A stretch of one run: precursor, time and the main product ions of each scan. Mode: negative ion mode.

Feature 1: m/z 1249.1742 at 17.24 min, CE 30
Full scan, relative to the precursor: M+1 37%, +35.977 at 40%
strong (>30%): 623.581 624.584 622.577
medium (5-30%): 625.587 381.358 254.249 147.999 575.557 784.808
weak (<5%): 337.321

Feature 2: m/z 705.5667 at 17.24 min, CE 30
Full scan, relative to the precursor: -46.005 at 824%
strong (>30%): 83.025
medium (5-30%): 112.986
weak (<5%): 208.767 152.063

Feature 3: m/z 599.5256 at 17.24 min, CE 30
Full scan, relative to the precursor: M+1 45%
strong (>30%): 94.912 151.932 152.177 329.366

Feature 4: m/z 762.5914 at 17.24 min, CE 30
strong (>30%): 139.007
medium (5-30%): 96.960 744.467

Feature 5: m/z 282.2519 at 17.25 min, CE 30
strong (>30%): 282.251
medium (5-30%): 152.887 62.078

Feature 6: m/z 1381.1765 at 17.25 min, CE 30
strong (>30%): 295.264 757.603
medium (5-30%): 756.596 296.268 981.867 355.980 1034.388 354.299 295.295

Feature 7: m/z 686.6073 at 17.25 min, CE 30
strong (>30%): 626.594
medium (5-30%): 625.590 624.590 384.376 396.377 383.371 395.373 254.221 253.220 382.364 339.330 340.329
weak (<5%): 590.585 381.356

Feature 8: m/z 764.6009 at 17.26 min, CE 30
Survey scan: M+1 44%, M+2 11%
strong (>30%): 141.017
weak (<5%): 622.572 704.576

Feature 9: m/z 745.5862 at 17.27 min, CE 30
strong (>30%): 121.029 623.581
medium (5-30%): 281.249 282.252 122.033 622.579 295.265 296.266 745.590 283.255 624.588
weak (<5%): 381.358 480.335 284.260

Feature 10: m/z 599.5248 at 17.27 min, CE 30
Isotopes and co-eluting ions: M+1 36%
strong (>30%): 82.026 227.273 280.104 68.022 519.468 260.717 249.879

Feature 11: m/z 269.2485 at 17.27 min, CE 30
strong (>30%): 269.249
medium (5-30%): 209.120

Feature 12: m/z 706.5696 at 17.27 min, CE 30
strong (>30%): 83.025
medium (5-30%): 112.986
weak (<5%): 338.957 138.163

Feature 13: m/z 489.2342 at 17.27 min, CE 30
strong (>30%): 271.298 87.010 367.217 59.014 140.171 109.145

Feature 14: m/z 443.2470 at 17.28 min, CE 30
strong (>30%): 59.014 359.152 90.755 80.253 73.342 139.991 68.750

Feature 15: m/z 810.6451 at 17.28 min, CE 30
strong (>30%): 305.248 143.071 325.310
medium (5-30%): 187.062 187.098 277.218 281.249 291.233 750.450 633.221 791.318 760.173 464.320 380.030

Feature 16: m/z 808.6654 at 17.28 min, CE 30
strong (>30%): 185.083 185.046 185.119 671.548 510.382 328.148 298.218 172.869

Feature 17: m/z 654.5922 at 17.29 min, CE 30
strong (>30%): 370.341 369.337 413.383 412.380 425.384 424.380 324.335 323.332 253.216
medium (5-30%): 241.218 368.355 637.600 270.244 254.221

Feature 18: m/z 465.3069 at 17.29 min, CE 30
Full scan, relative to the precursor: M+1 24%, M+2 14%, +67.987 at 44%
strong (>30%): 59.014 405.288
medium (5-30%): 87.009 399.067

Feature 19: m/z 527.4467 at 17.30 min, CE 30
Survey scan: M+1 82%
strong (>30%): 527.447
weak (<5%): 97.565 66.814 99.741 496.398 117.339

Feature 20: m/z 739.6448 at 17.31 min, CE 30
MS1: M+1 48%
strong (>30%): 83.025 301.217 152.995 649.610 307.028 430.217

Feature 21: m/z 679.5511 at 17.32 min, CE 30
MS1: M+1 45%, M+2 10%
strong (>30%): 590.554 577.592 208.319 125.474 102.236 184.852

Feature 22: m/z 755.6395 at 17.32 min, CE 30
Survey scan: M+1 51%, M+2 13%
strong (>30%): 295.263 307.267
medium (5-30%): 121.272 282.999 277.623

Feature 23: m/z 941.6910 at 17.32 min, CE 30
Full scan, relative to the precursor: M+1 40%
strong (>30%): 141.017 785.657
medium (5-30%): 786.656
weak (<5%): 168.043

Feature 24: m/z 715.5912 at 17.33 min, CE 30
strong (>30%): 655.608
medium (5-30%): 370.341 654.605 656.611 369.337 413.382
weak (<5%): 425.383 412.379 424.379

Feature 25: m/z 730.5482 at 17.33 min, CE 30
strong (>30%): 281.249
medium (5-30%): 654.606 282.253 269.249 466.327 283.258 448.323
weak (<5%): 267.234 385.759 552.217 281.210

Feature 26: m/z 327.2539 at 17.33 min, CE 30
strong (>30%): 327.257 59.014
medium (5-30%): 113.060 62.072 205.912 191.929

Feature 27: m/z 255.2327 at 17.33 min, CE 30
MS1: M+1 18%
strong (>30%): 255.233
weak (<5%): 87.009

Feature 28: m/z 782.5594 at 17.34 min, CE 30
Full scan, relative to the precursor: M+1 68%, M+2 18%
strong (>30%): 100.934 158.975
medium (5-30%): 305.249 170.882 127.002 654.604 474.539 157.890 159.066 127.041 368.114 448.954 97.066 160.844

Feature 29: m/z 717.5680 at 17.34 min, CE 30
strong (>30%): 657.615 269.248 656.609
medium (5-30%): 279.233 255.229 467.495

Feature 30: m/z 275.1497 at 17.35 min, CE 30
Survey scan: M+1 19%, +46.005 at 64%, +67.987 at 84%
strong (>30%): 59.014 275.148 65.195 67.165 89.182 99.045 201.338

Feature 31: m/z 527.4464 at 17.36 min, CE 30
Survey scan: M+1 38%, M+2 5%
strong (>30%): 61.988 527.445 112.007 126.976

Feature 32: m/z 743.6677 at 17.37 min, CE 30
strong (>30%): 295.264 281.249 296.268
medium (5-30%): 480.346 466.330
weak (<5%): 462.335 465.318 464.315 448.319 282.252

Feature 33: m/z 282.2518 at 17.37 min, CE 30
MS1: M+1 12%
strong (>30%): 282.252
medium (5-30%): 55.083 55.824 218.190 57.489

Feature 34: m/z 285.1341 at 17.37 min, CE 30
strong (>30%): 59.014

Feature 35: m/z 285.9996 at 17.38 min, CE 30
strong (>30%): 59.014
medium (5-30%): 240.987 105.960 166.033 53.050

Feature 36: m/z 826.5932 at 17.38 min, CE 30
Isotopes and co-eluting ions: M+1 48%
strong (>30%): 281.248 295.264 744.589
medium (5-30%): 480.347 296.269 745.592 282.253
weak (<5%): 466.333 462.338 295.306 297.277 281.213

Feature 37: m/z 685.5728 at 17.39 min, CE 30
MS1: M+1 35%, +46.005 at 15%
strong (>30%): 625.590
medium (5-30%): 624.574 184.693 276.235

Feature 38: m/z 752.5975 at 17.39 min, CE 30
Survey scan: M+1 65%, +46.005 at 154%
strong (>30%): 752.598
medium (5-30%): 100.934 158.975
weak (<5%): 353.021

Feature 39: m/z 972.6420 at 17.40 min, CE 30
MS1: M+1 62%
strong (>30%): 158.975 141.017
medium (5-30%): 159.066 816.670 157.051 890.701 168.044
weak (<5%): 181.140 675.546 347.724 331.660 419.061

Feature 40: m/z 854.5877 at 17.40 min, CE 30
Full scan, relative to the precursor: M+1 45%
strong (>30%): 267.233 772.579 325.309
medium (5-30%): 295.266 268.239 210.134 281.251 153.932

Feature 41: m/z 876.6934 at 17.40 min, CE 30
strong (>30%): 168.044 802.648 816.676 488.432 636.615 169.994 248.242

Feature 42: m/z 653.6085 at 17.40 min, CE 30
strong (>30%): 593.572
medium (5-30%): 365.360 369.337 364.361 412.382 594.578 424.381 323.333 563.558 383.350 338.342 368.351
weak (<5%): 209.191 340.328

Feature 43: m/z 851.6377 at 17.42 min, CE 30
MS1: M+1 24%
strong (>30%): 813.658 130.191 111.640 185.798

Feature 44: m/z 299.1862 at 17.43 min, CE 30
strong (>30%): 59.014 299.190 217.004 87.008

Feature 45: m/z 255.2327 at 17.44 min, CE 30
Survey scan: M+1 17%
strong (>30%): 255.232
weak (<5%): 87.009

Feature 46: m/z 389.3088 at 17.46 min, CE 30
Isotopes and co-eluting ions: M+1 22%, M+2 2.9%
strong (>30%): 59.014
weak (<5%): 113.060

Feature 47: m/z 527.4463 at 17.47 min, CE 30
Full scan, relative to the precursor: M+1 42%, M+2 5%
strong (>30%): 527.447
medium (5-30%): 59.014 61.988
weak (<5%): 402.990 383.451

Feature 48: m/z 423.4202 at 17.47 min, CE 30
strong (>30%): 61.988 60.737 90.766

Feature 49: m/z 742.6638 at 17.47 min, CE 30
strong (>30%): 295.264
medium (5-30%): 281.249 296.267 464.314
weak (<5%): 267.233 446.306 140.012

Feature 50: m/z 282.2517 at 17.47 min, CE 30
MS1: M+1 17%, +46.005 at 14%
strong (>30%): 282.252
medium (5-30%): 54.350 181.252 217.889 70.303

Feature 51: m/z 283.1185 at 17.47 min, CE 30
strong (>30%): 201.026

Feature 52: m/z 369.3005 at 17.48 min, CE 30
strong (>30%): 59.014 73.942 87.009 161.877 319.051 262.720 93.883 98.066

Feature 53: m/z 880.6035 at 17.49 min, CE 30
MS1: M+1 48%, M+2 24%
strong (>30%): 279.233 339.327
medium (5-30%): 798.603 452.410 844.693 799.602
weak (<5%): 280.237 279.193 140.012 196.038 395.446 281.245 295.264 232.756

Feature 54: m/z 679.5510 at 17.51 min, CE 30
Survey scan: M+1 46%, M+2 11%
strong (>30%): 197.148 255.658

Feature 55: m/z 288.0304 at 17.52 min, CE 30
strong (>30%): 59.014
medium (5-30%): 227.973 203.973 185.963
weak (<5%): 228.981

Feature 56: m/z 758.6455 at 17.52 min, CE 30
strong (>30%): 140.012 295.264 636.592 702.465 121.030
medium (5-30%): 281.250 633.663 658.018 199.070 283.263 166.079

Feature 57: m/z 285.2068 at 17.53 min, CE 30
strong (>30%): 285.210 59.014 121.029 87.009
medium (5-30%): 56.944

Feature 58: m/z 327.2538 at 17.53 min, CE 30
strong (>30%): 327.256 59.014 113.061
medium (5-30%): 229.293 53.275 103.390

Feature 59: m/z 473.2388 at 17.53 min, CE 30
strong (>30%): 59.014
medium (5-30%): 384.438 61.989 261.931

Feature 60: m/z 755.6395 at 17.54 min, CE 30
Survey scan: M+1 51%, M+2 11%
strong (>30%): 295.265
medium (5-30%): 311.104 281.251 241.464 110.680

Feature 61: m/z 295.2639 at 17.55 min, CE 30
strong (>30%): 295.265
medium (5-30%): 53.439

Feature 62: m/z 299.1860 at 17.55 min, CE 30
strong (>30%): 299.190 217.004 59.014 87.009
medium (5-30%): 134.900

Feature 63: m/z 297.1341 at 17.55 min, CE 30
strong (>30%): 50.974

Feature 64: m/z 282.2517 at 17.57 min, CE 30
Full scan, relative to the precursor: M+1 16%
strong (>30%): 282.252
medium (5-30%): 102.672 124.529 184.505 267.347 58.806 96.863 79.731

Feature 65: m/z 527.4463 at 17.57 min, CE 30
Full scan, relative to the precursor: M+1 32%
strong (>30%): 527.447
weak (<5%): 61.989 61.695 63.243 121.485 157.889

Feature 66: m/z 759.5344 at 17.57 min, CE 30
strong (>30%): 759.529 121.029 637.599
medium (5-30%): 636.596 295.264 702.462 241.218 269.249 296.269 122.033 360.193 633.440 86.989

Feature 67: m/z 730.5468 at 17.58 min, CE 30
strong (>30%): 269.248 281.248
medium (5-30%): 478.330
weak (<5%): 270.252 267.233 256.236 282.252 269.286 281.284 255.233 283.264 466.334 284.270 154.133

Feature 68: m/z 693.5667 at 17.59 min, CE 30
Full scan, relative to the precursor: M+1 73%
strong (>30%): 158.975 462.582 119.697 118.958 209.282 108.263 275.614

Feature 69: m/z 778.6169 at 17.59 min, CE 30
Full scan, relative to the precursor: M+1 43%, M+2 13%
strong (>30%): 141.017
medium (5-30%): 436.723 349.198 430.784

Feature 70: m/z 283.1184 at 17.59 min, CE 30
strong (>30%): 201.025

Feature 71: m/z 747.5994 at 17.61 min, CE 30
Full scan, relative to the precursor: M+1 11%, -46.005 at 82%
strong (>30%): 296.268 297.271 295.263 747.599
medium (5-30%): 298.274 468.335 121.945 577.020 374.394

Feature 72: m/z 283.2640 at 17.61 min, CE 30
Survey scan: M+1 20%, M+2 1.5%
strong (>30%): 283.264
weak (<5%): 201.025

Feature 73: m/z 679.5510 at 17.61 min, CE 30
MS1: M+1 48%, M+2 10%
strong (>30%): 130.584 73.428

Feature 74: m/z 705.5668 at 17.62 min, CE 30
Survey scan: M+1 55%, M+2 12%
strong (>30%): 267.235 669.617 668.620 133.823

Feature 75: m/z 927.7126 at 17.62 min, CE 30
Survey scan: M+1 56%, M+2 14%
strong (>30%): 794.629 377.505 162.441 265.721 609.713

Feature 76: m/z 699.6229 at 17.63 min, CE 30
strong (>30%): 639.606
medium (5-30%): 284.989 73.791 227.822

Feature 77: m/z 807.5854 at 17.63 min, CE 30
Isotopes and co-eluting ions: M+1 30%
strong (>30%): 295.265
medium (5-30%): 206.590 93.175 404.841 106.626

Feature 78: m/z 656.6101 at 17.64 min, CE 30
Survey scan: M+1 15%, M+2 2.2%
strong (>30%): 597.594
medium (5-30%): 402.235

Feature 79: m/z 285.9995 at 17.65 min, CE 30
strong (>30%): 59.014
medium (5-30%): 88.935

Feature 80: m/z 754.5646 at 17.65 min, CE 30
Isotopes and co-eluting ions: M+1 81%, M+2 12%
strong (>30%): 100.933 158.975
weak (<5%): 298.577 86.651

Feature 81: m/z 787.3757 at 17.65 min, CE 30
strong (>30%): 281.248 325.311
medium (5-30%): 282.252 361.132 326.314 140.012 295.264 267.232 309.280
weak (<5%): 196.037 522.356 339.328 296.268 311.295

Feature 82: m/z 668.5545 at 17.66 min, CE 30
strong (>30%): 383.353 426.395 438.395 337.347
medium (5-30%): 253.217 382.368 241.217 270.244 408.386 650.611 632.607 365.341 384.359 424.380

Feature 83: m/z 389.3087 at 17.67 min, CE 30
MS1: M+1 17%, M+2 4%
strong (>30%): 59.014
weak (<5%): 61.470 76.885 174.231 354.197 87.647 56.544

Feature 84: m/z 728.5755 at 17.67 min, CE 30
strong (>30%): 668.620
medium (5-30%): 383.353 669.624 426.395 438.396 281.249
weak (<5%): 253.217 382.369 337.346 650.611

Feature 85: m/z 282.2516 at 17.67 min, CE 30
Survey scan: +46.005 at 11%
strong (>30%): 282.252
medium (5-30%): 77.030 62.076 69.001 278.019

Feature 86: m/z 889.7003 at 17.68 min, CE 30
strong (>30%): 815.659 168.043
medium (5-30%): 311.294 267.233 295.265 296.268 816.661 268.237 339.328 312.298 340.331 829.696 100.934
weak (<5%): 401.670

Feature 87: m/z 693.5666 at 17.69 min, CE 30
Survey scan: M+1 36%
strong (>30%): 633.600
medium (5-30%): 106.591 228.462 240.610

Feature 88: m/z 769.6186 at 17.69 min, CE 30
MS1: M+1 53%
strong (>30%): 307.264 100.934 316.695 531.109 390.029 705.947 575.675 317.326 141.979

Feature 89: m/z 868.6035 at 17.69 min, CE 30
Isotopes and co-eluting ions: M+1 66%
strong (>30%): 281.249 325.310
medium (5-30%): 786.603 282.253
weak (<5%): 787.609 295.264 140.012 522.355 267.234 326.318

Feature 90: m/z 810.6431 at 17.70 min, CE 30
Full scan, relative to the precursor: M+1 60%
strong (>30%): 141.017
medium (5-30%): 281.249 173.046

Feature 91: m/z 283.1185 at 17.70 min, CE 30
strong (>30%): 201.025

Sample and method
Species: Caenorhabditis elegans
Mass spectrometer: Thermo Orbitrap ID-X Tribrid
Material: whole worms (day 1 adults)
Medium: NGM plates with OP50, 51 mM NaCl
Time: day 1 adult
Genotype: wild type
Method: negative mode lipidomics, C18
Run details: sample source: C.Elegans tissue
Dataset: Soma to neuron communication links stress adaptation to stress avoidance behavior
